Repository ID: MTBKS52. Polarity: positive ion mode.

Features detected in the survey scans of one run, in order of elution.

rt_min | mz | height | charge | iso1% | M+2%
12.85 | 111.481 | 2.0e0 | - | - | -
12.86 | 163.995 | 8.1e0 | - | - | -
12.86 | 341.356 | 8.1e0 | - | - | -
12.87 | 140.956 | 1.4e1 | - | - | -
12.87 | 563.199 | 4.1e0 | - | - | -
12.88 | 165.986 | 2.3e1 | - | - | -
12.88 | 156.994 | 1.0e1 | - | - | -
12.88 | 155.965 | 9.1e0 | - | - | -
12.89 | 169.976 | 1.4e1 | - | - | -
12.89 | 101.505 | 1.1e1 | - | - | -
12.89 | 213.885 | 4.5e0 | - | - | -
12.89 | 105.957 | 3.0e0 | - | - | -
12.90 | 113.519 | 5.1e0 | - | - | -
12.91 | 115.969 | 2.9e1 | - | - | -
12.91 | 108.965 | 1.1e1 | - | - | -
12.91 | 295.903 | 6.1e0 | - | - | -
12.91 | 570.450 | 5.1e0 | - | - | -
12.92 | 108.023 | 4.1e0 | - | - | -
12.92 | 897.474 | 3.0e0 | - | - | -
12.93 | 156.987 | 1.7e1 | - | - | -
12.94 | 154.968 | 2.6e1 | - | - | -
12.94 | 110.519 | 6.9e0 | - | - | -
12.95 | 142.989 | 1.8e1 | - | - | -
12.95 | 200.991 | 5.1e0 | - | - | -
12.95 | 517.352 | 4.1e0 | - | - | -
12.96 | 149.948 | 3.0e0 | - | - | -
12.96 | 315.899 | 3.0e0 | - | - | -
12.96 | 112.791 | 2.0e0 | - | - | -
12.97 | 160.981 | 6.1e0 | - | - | -
12.97 | 204.975 | 5.9e0 | - | - | -
12.97 | 489.761 | 2.0e0 | - | - | -
12.99 | 101.508 | 1.1e1 | - | - | -
12.99 | 126.966 | 9.1e0 | - | - | -
12.99 | 110.969 | 6.8e0 | - | - | -
12.99 | 108.020 | 4.1e0 | - | - | -
12.99 | 201.023 | 3.0e0 | - | - | -
13.00 | 340.361 | 3.0e1 | - | - | -
13.00 | 115.965 | 2.5e1 | - | - | -
13.00 | 385.286 | 1.1e1 | - | - | -
13.00 | 109.523 | 3.0e0 | - | - | -
